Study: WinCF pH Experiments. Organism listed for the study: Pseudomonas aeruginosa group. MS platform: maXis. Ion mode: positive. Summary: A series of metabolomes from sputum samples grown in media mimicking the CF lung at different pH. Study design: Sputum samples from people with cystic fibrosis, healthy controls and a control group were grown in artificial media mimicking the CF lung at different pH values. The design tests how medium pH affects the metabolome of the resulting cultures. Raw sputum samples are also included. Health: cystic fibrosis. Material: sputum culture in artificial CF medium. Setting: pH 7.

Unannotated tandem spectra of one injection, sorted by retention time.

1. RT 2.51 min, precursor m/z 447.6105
110.0989 8
111.0395 7
112.0496 8
122.9775 9
129.0987 11
135.0349 8
136.0622 100
137.0489 9
137.9400 9
141.0174 11
141.0624 7
144.1100 8
152.0577 31
155.0777 8
156.0769 8
159.0711 9
161.0553 7
175.0863 8
187.0705 9
192.0802 7
216.0862 11
232.1349 8
235.1032 9
244.1337 8
255.0647 9
261.1385 7
310.0752 8
312.0525 8
332.0758 13
346.0505 7
348.1503 8
350.1262 8
377.9976 9
393.7245 9
442.2014 9
445.0777 7

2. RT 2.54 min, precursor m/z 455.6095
110.0696 8
112.0505 9
127.0512 10
135.0305 10
136.0616 33
148.0523 9
149.0650 9
152.0559 100
154.0693 8
156.0321 8
161.0596 10
186.0909 9
186.1337 8
215.1342 9
216.0863 29
217.0783 8
217.0986 11
227.0779 8
228.1393 10
229.1492 10
240.1435 12
268.1293 8
289.0642 8
303.1314 7
329.1453 7
332.0729 14
350.0740 8
358.9626 7
360.0066 9
372.0309 10
394.0399 8
398.1775 7
402.3218 8
426.1399 7
428.1807 8
438.1975 9

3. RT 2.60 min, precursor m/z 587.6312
46.9372 20
73.9203 16
107.9984 13
112.0493 94
113.0531 12
126.0687 24
136.0614 100
138.0615 13
144.0672 13
152.0576 83
161.0544 17
192.0772 38
193.0777 15
216.0861 53
217.0900 14
232.0801 21
232.1230 17
233.0909 17
239.0762 13
258.1472 14
271.0540 14
285.1744 14
323.0902 13
332.0782 36
356.1592 12
384.2027 14
412.0956 19
426.0625 13
434.0923 15
470.1682 14
471.1428 13
491.1637 16
492.0680 19
493.0730 24
508.0509 20
538.1579 12

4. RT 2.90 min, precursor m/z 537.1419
115.0484 7
129.1046 6
129.1231 6
130.1030 6
183.0174 5
204.0223 5
205.0165 48
206.0228 9
208.0997 5
223.0271 100
224.0320 13
225.0126 6
239.1342 5
241.0385 87
242.0399 10
243.0397 6
254.1480 7
257.1021 5
259.0461 36
260.0500 10
269.1262 5
283.1335 6
307.9890 6
324.1267 5
325.1115 6
326.2523 5
347.1680 5
355.0979 9
371.0792 60
372.0840 26
389.0923 23
390.0216 6
390.1708 6
391.1236 12
501.2851 6
529.7104 5

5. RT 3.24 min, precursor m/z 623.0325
103.0088 26
129.0284 22
157.1367 24
158.9635 21
181.0251 20
182.0804 21
198.1234 18
202.0598 25
212.0586 21
245.1073 19
269.9327 22
270.1152 18
333.9451 22
341.0550 20
353.9456 19
357.1766 18
361.8387 23
393.9522 22
437.1212 21
446.1398 18
459.2034 18
459.6592 23
471.1515 25
477.9836 20
519.7759 23
521.7037 22
527.0475 18
540.0023 100
558.0168 23
565.1598 20
582.3380 19
583.6723 21
605.2722 20
610.2216 20
621.1000 20
623.0307 80

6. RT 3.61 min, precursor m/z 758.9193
125.9625 11
127.1678 7
136.9240 8
185.1670 8
187.1071 100
187.1369 11
187.2311 9
188.1104 23
189.1071 9
192.0790 11
199.1117 11
215.1466 11
244.1151 10
250.0359 11
269.2275 9
288.1581 17
289.1674 15
290.1639 9
363.0078 10
402.2483 9
474.0983 8
516.3325 7
516.8114 10
545.2823 7
546.1599 8
558.3000 13
608.8029 9
610.2947 9
615.3730 8
619.7693 9
648.0996 12
660.3423 11
665.8755 8
673.4215 7
677.1613 8
749.9070 14

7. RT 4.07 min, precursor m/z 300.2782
122.0296 8
123.1138 16
129.1731 8
140.1432 100
140.9848 9
141.1440 27
142.1468 10
154.1092 10
171.1267 12
172.0073 8
181.0146 8
184.0276 8
193.1194 10
200.0588 8
210.1570 15
219.0540 9
231.2126 9
235.1678 14
236.1740 8
255.1288 10
261.1702 14
262.1519 8
263.7349 26
264.2344 11
266.9920 9
274.1426 8
275.2144 13
281.3043 9
285.1782 8
298.1005 9

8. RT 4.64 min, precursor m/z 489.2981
73.0087 13
107.0809 14
132.0944 12
143.1119 15
144.0933 18
145.1019 18
155.0777 14
191.9549 16
205.0742 14
253.0306 13
266.0794 12
288.2909 16
294.0842 11
294.8483 16
301.0861 12
326.2523 15
335.1917 12
335.9855 11
341.1719 19
345.0527 11
353.2338 14
354.2368 12
367.1815 11
371.2454 16
382.2021 13
387.2003 12
414.2761 23
430.9873 12
435.3063 19
449.8583 11
452.2478 11
456.1069 12
470.2904 21
470.9048 12
472.2737 15
489.2986 100

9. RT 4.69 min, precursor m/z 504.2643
108.0025 16
127.0760 13
140.1621 12
164.0993 12
175.0365 8
225.1470 9
244.0965 8
250.1806 7
266.1672 10
277.1386 9
279.1509 5
303.1560 11
336.1680 10
354.2877 10
390.1437 7
396.8983 7
431.2189 8
463.1944 7
464.1832 10
464.2988 10
466.2943 12
486.2813 7
487.2812 9
488.3038 10
495.2379 11
502.4745 13
504.2618 100

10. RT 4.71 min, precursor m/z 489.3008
119.0870 20
149.0192 20
149.1333 21
152.0506 22
155.0903 19
166.0147 17
173.0750 13
202.1700 17
207.0004 17
216.1451 17
227.0991 14
233.0598 20
240.0669 14
244.9826 15
261.1525 19
287.9168 16
301.0728 15
313.1635 20
320.2489 13
368.1808 14
370.9818 17
373.2288 13
385.2204 17
388.9082 16
391.2756 18
397.2393 24
413.2656 14
413.3009 14
420.1789 16
431.2824 15
446.2827 19
452.2739 14
470.2907 47
474.3888 16
487.3036 17
489.3028 100

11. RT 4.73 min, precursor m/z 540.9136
132.1008 10
133.0850 11
142.9482 12
149.0193 11
153.0023 11
195.1189 12
200.9566 22
202.9516 10
210.0654 18
227.9117 12
243.1382 10
244.1093 12
278.2288 12
291.1946 10
296.7737 13
299.1068 11
312.1830 11
339.2369 11
352.9475 81
353.9546 38
354.6568 11
354.9478 100
355.9454 27
363.0424 11
366.3145 12
371.1352 9
372.2351 10
379.0335 50
380.0307 15
381.0317 60
382.0424 14
394.1632 9
458.9397 17
537.3240 10
538.9166 28
540.9133 37

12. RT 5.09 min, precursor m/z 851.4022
104.1093 10
184.0780 10
202.1476 10
214.1597 7
233.0743 11
248.0476 8
254.0979 9
262.7477 9
301.2525 9
328.3353 11
339.2553 9
355.2486 10
369.0742 10
372.4346 13
404.9666 8
436.9388 10
437.1944 100
438.1953 21
439.1921 10
455.1237 8
458.1609 9
508.9391 7
523.1354 7
549.1752 8
560.8825 10
568.1177 7
602.0983 8
615.2065 7
621.1816 8
667.2316 10
676.3041 9
701.3708 8
713.2812 9
808.0113 8
811.0427 8
848.6727 9

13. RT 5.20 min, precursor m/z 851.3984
120.0874 8
136.0603 9
138.0522 11
167.0973 14
184.0760 6
231.1338 8
233.1842 11
239.1500 9
262.8892 8
388.8651 8
437.1907 100
437.3208 9
438.1966 59
438.2733 12
439.1837 7
439.2267 8
444.1939 10
453.1621 12
454.8647 9
455.1955 7
458.9862 10
465.3320 6
482.5630 7
486.7728 8
507.9167 8
522.0262 8
529.8441 8
543.1775 14
576.3290 8
641.1659 11
661.6205 7
669.1167 8
680.1757 10
738.4608 9
808.0074 17
813.2311 11

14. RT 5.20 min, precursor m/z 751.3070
122.0580 9
141.1051 9
144.0076 10
155.0086 9
159.0788 10
184.0760 11
197.0728 9
201.1144 10
247.0653 8
267.0340 8
300.1492 10
329.0161 11
333.2953 10
333.3243 8
334.2431 8
335.2184 8
344.2415 8
361.2681 10
391.8931 11
408.1968 11
416.1994 10
436.0587 11
437.1911 100
437.2709 10
438.1955 9
439.1867 14
440.7110 9
440.7861 8
473.0909 8
511.9655 8
524.9869 9
540.5123 9
622.3558 10
632.4080 8
676.3759 8
708.0029 9

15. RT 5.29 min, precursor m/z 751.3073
104.0120 8
119.0832 11
120.0831 9
129.0500 10
148.0745 8
185.0727 8
206.9920 6
295.1153 8
333.2992 6
337.1111 7
337.2555 8
338.3113 9
339.3321 7
340.0502 9
350.0600 7
382.0011 7
388.2150 6
403.1526 8
436.8640 8
437.1915 100
438.1951 11
441.1955 7
457.5271 6
458.9243 7
463.0540 8
465.9414 7
483.9267 7
485.8044 7
512.9468 7
515.9676 9
559.0856 9
564.7021 8
571.1474 8
599.1024 7
615.8870 7
622.0042 7

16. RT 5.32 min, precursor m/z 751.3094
146.0208 13
186.0773 13
199.1770 10
281.1342 10
294.9651 13
306.0985 10
323.0655 9
323.2192 10
326.1024 9
336.2378 13
337.0910 30
339.2516 15
340.9525 9
361.2343 11
374.1013 10
408.1609 11
409.1897 9
415.2068 9
423.1631 11
437.1929 100
437.2510 10
438.1941 34
448.8651 9
453.1328 16
453.1667 9
467.3284 11
475.1688 10
490.9616 10
493.1442 12
522.2809 9
523.3218 10
579.1675 10
614.9550 9
707.0994 9
710.2266 9
719.4153 10

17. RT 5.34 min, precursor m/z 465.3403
109.0982 10
115.0402 12
121.0938 11
135.1160 12
136.0627 8
147.1182 15
177.1125 11
178.9452 8
183.1469 8
184.0721 100
185.0716 12
201.0807 8
208.9011 9
225.0699 11
231.0434 11
244.2553 8
246.9156 8
251.1723 11
256.1331 9
256.8780 8
262.0843 10
266.2747 8
282.2757 16
283.2769 11
309.1805 12
312.0146 8
329.1317 11
352.8885 9
357.2220 8
363.9482 9
369.1772 9
387.2091 8
392.9015 10
394.1436 13
447.2325 11
463.1823 9

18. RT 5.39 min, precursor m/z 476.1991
97.9877 9
100.0734 9
119.0863 19
136.9196 13
144.0006 17
152.0189 12
158.0952 12
172.9479 10
204.1336 10
205.9552 14
206.1892 12
212.2413 10
213.9670 13
231.9742 10
243.0453 14
244.2554 13
248.2511 11
251.0212 12
252.1467 18
287.0206 10
317.1159 11
319.1895 26
320.1916 11
321.2337 12
336.1832 11
336.2780 12
337.2053 100
338.2107 17
338.2785 14
345.1755 12
354.1796 10
355.2184 51
385.9156 12
417.1528 12
418.1770 11
460.1841 13

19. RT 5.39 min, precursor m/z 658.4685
62.0760 10
110.1026 11
111.0848 12
111.1144 18
115.0743 9
121.0982 11
124.0736 9
125.0164 13
125.1364 9
136.1161 10
137.1291 9
149.0824 10
149.1317 9
165.1248 9
170.1250 10
170.9661 12
179.1394 9
190.0188 12
190.0517 11
197.1539 11
207.1780 17
219.2158 9
222.8864 9
244.2630 100
245.2631 14
267.1479 9
303.2270 16
312.9985 9
336.8833 11
337.1059 14
341.0260 10
341.1912 10
375.1969 10
437.1918 10
439.1410 10
544.2255 9

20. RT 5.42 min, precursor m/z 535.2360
117.0614 10
118.0787 9
119.0896 9
149.0191 9
201.0748 9
213.9722 10
214.9630 9
225.1035 9
228.9930 9
231.2485 10
231.9836 13
232.9747 10
277.9865 8
303.2322 10
325.9942 9
328.9077 10
331.2298 9
337.1252 9
337.2083 43
339.2548 9
347.9651 13
355.2046 18
356.2166 12
360.9543 9
376.9474 11
389.1472 9
401.1470 11
417.1513 10
420.1502 9
422.9621 9
437.1922 100
437.2564 17
438.1996 23
439.1485 14
447.2445 9
475.2375 9

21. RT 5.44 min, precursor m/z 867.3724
119.0853 12
142.9434 7
209.1481 9
212.1195 8
244.2676 11
249.1506 7
284.1551 11
298.2411 11
366.1394 8
437.2419 10
438.1943 15
440.1230 8
450.2599 7
452.7984 9
453.1619 100
453.2849 13
453.3357 7
454.1561 13
454.2588 8
455.2338 8
457.1655 8
473.1558 7
520.5151 8
521.1002 9
521.1683 8
539.1639 7
555.1349 8
569.1981 9
580.7996 10
594.2563 7
639.7374 7
681.3220 7
683.1028 10
686.0257 7
731.3749 9
794.3389 7

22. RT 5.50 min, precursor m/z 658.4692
180.9664 5
223.2485 5
244.2631 100
245.2648 16
338.1065 5
437.1911 12
438.1968 5

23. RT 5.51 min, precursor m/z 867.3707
127.1142 9
136.0627 7
207.9941 10
244.2623 14
245.2686 9
339.2552 6
361.1852 8
362.3307 8
363.3189 8
385.1660 7
404.9985 5
409.1936 8
416.1956 7
437.2038 6
438.1971 12
439.1881 7
452.9424 7
453.1681 100
454.1664 48
454.2886 6
455.1713 14
469.2898 6
475.3247 8
479.2983 8
490.2791 9
506.0015 6
536.2510 7
543.0342 6
565.1177 7
603.5308 6
604.5150 8
631.2292 5
635.0605 6
639.1144 6
658.0468 7
807.0847 6

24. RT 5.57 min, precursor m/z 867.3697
437.1893 8
453.1657 100
453.2332 5
454.1715 26
455.1674 20

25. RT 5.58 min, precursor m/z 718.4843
119.0823 5
127.0176 5
184.0706 6
184.0932 4
256.2630 5
302.2666 13
304.2838 100
305.2881 16
437.1971 19
537.2678 4
578.5541 4

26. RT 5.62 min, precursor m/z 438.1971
108.0893 7
111.0542 9
119.0853 11
123.0482 7
123.0945 8
137.0777 9
150.0986 10
173.0593 10
175.0444 10
207.2178 8
243.0994 7
245.1039 8
254.1483 9
262.2610 7
282.1213 10
297.8771 10
298.0692 7
299.2131 8
300.1112 8
303.1218 29
303.2184 7
304.1190 8
304.1731 8
305.1182 9
311.9580 8
337.1123 9
337.2332 9
355.2107 8
378.8680 14
383.2954 7
399.4846 10
405.3582 11
426.8999 8
427.3806 10
430.7857 7
438.1982 100

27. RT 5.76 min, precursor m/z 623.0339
120.0830 22
159.1114 21
183.1441 26
204.9777 27
227.1279 36
243.1721 25
264.2737 22
307.2234 28
314.2690 25
322.2726 23
335.2262 23
337.1050 100
337.1603 28
338.1140 26
338.1721 21
338.3074 24
339.2330 25
341.0880 24
345.2564 22
353.9554 22
356.3206 28
374.2202 22
415.9753 22
417.7784 32
430.8601 24
437.2961 29
438.1955 31
438.2298 24
477.0117 22
477.9833 53
540.0078 86
554.1235 23
557.1926 22
558.0169 51
595.0801 21
623.0271 54

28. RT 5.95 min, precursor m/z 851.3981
135.0814 9
164.0944 10
184.0740 15
205.0462 10
228.2720 14
238.0663 9
252.2698 10
291.1167 10
307.1531 11
320.2456 10
347.9879 11
349.1792 11
371.1753 10
375.2787 10
409.1977 11
422.2844 13
431.9340 11
434.3707 13
437.1934 100
438.2039 26
439.1998 12
440.2066 13
440.2733 11
450.2222 11
458.6928 9
470.1688 10
482.2447 9
493.3297 10
494.7258 10
497.2225 9
522.2265 15
526.2953 9
542.0112 9
577.5333 10
722.9118 9
849.7095 9

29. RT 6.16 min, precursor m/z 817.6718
93.0707 7
164.0839 5
183.7873 6
184.0718 100
185.0764 19
186.0811 6
199.1148 5
207.9849 5
213.1887 5
221.1236 5
265.2468 5
305.0658 6
339.2904 12
340.3244 4
364.8543 5
421.2370 5
423.3011 4
476.2212 4
493.4080 5
499.9643 4
500.2799 5
502.2960 4
513.2339 5
541.5380 4
546.2665 5
570.9152 5
584.8246 4
613.9829 4
671.3542 5
675.6307 5
685.1813 5
712.7966 4
720.4537 4
743.5839 4

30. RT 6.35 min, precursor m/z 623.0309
110.0407 48
179.1047 36
191.1107 36
268.9344 34
290.2489 36
297.1299 37
297.8601 48
299.3371 41
302.3608 39
305.2156 43
319.2111 37
319.2360 59
322.2673 73
329.9615 37
337.0874 38
347.1612 36
349.0081 41
365.1403 40
366.1421 81
387.1267 38
391.9837 46
394.6565 36
396.0556 57
399.3339 48
428.0386 44
475.2162 53
476.4562 48
477.1811 40
477.9893 46
478.8891 36
482.2721 36
493.6870 38
540.0008 64
613.6392 45
620.8097 36
623.0289 100

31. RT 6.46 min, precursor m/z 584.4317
81.1146 4
109.1063 8
164.0788 5
212.1626 4
242.2838 100
243.2876 28
244.2900 6
327.1686 4
365.1397 11
455.7973 5
467.2008 4
467.2500 5
484.9932 5

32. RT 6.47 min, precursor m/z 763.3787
133.0922 7
133.9261 5
144.0684 5
171.1529 5
172.9310 6
177.1060 5
184.0720 100
185.0745 9
202.9956 5
209.1190 6
219.1300 5
242.1778 6
262.1803 4
292.2966 5
353.9153 5
365.1351 16
365.2227 6
366.1339 6
367.1388 8
367.3607 5
400.2594 5
419.1790 14
420.1871 5
421.2370 16
422.2359 7
466.3610 5
493.3948 6
497.1992 5
522.3616 5
539.8325 5
541.2837 5
555.3635 6
628.6487 5
646.1678 5
760.5793 12
760.7178 5

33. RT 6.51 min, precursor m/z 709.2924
184.0733 11
185.0719 8
365.1355 100
366.1374 18
367.1405 8

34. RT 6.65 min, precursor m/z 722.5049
94.8838 13
105.1132 10
119.8671 11
130.0665 10
131.0668 17
133.0848 66
146.9827 10
147.0798 11
159.1134 12
164.9198 10
165.0900 19
167.1070 12
177.1115 18
184.0724 100
191.0992 17
195.1182 10
223.1586 12
247.2095 15
248.1938 10
264.2697 10
275.2353 10
279.1835 11
291.2342 22
295.2303 11
301.1409 11
359.2084 10
364.2541 10
381.3278 11
391.0307 11
423.2391 10
542.4879 26
577.5380 10
578.5267 13
596.1505 11
666.4655 24
667.4680 10

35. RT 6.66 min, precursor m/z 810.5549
131.1069 6
133.0853 12
133.1105 6
165.0986 6
168.0643 6
177.1516 6
184.0719 100
185.0764 6
191.1129 6
200.1368 5
209.0957 6
219.1296 8
221.1411 14
235.1363 6
238.8543 6
253.1821 6
265.2658 6
272.1867 6
288.9828 7
291.2268 6
292.2263 7
293.2085 6
298.1714 6
301.1409 9
310.2462 6
321.2625 7
335.2531 7
341.3404 8
354.1953 6
387.2311 6
415.2498 6
552.4948 7
677.0616 6
749.5734 8
793.5355 7
794.5212 10

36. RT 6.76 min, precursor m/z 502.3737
97.1043 11
121.0631 37
127.1457 10
131.0733 11
133.0856 52
147.0802 16
149.1019 11
151.0989 10
153.1261 10
155.0138 11
160.0332 12
163.1072 15
165.0894 40
177.1116 40
184.0746 41
184.1081 10
191.1522 10
195.0040 20
210.1297 11
229.0867 12
247.2027 45
264.2686 31
271.1581 16
275.1244 10
291.1812 10
291.2297 61
293.2382 13
315.2145 12
341.3016 24
342.3097 21
363.1071 10
363.2775 11
443.2514 22
444.2490 14
461.2638 100
462.2649 25

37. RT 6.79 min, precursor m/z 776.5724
104.0729 16
117.0876 14
131.0693 28
133.0851 49
135.0999 15
160.0558 17
161.1213 18
169.1942 25
172.8557 17
175.0973 15
177.1113 46
178.1193 19
179.1102 14
184.0725 76
184.9511 14
185.0736 14
216.0635 15
257.2489 17
258.2568 15
301.2741 22
330.2941 14
339.3506 17
341.3050 100
342.3070 17
363.2851 14
408.2977 15
440.5363 18
464.3107 30
465.3248 20
482.3230 61
483.3169 23
526.2881 20
529.3599 15
649.2604 14
682.2726 16
776.5628 20

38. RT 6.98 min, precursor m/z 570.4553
117.0873 13
129.1459 11
133.0849 58
134.0851 18
140.1410 10
149.0993 9
177.1118 28
184.0800 8
195.1243 15
212.1918 12
221.1416 8
235.2467 11
238.1826 14
239.1567 8
270.1091 9
270.3149 100
271.3139 14
273.2511 11
277.2249 10
284.2756 12
289.9610 8
293.2059 10
301.1349 8
305.2537 11
311.1335 9
313.2057 9
321.2478 11
322.0442 9
322.2226 10
331.2191 9
339.9692 9
379.2976 12
398.2778 8
479.3284 10
487.2816 9
511.5832 8

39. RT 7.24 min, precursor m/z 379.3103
104.1031 8
121.1006 11
123.0240 10
123.0769 8
125.0095 9
131.0867 10
133.0842 10
134.0919 10
147.1144 11
149.0192 9
165.0914 9
180.9502 8
182.1125 9
183.0849 8
184.0733 9
195.1243 10
196.1362 9
199.0898 11
199.1122 12
207.1749 11
223.2156 8
251.0429 10
256.0437 9
264.2704 10
287.0135 10
308.3314 9
334.3521 8
336.3322 8
337.2260 10
341.1687 11
345.1381 10
360.6561 13
363.3640 9
373.2440 9
377.2949 9
379.3112 100

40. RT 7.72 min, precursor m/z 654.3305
128.0529 12
184.0718 26
189.1621 12
203.0702 11
204.0855 14
211.2089 12
264.2702 28
285.1281 11
301.1286 11
302.1505 12
314.2802 13
316.9534 11
322.2375 11
325.2798 11
327.2266 22
353.9464 12
371.0974 13
372.2739 11
378.3411 12
379.2797 11
393.3985 17
406.8733 11
471.2405 14
490.8653 12
501.3315 11
525.1755 36
552.4321 11
581.2417 100
582.2438 30
583.2465 12
597.4354 13
637.3069 64
638.3154 23
638.3658 11
639.3018 19
640.3218 11
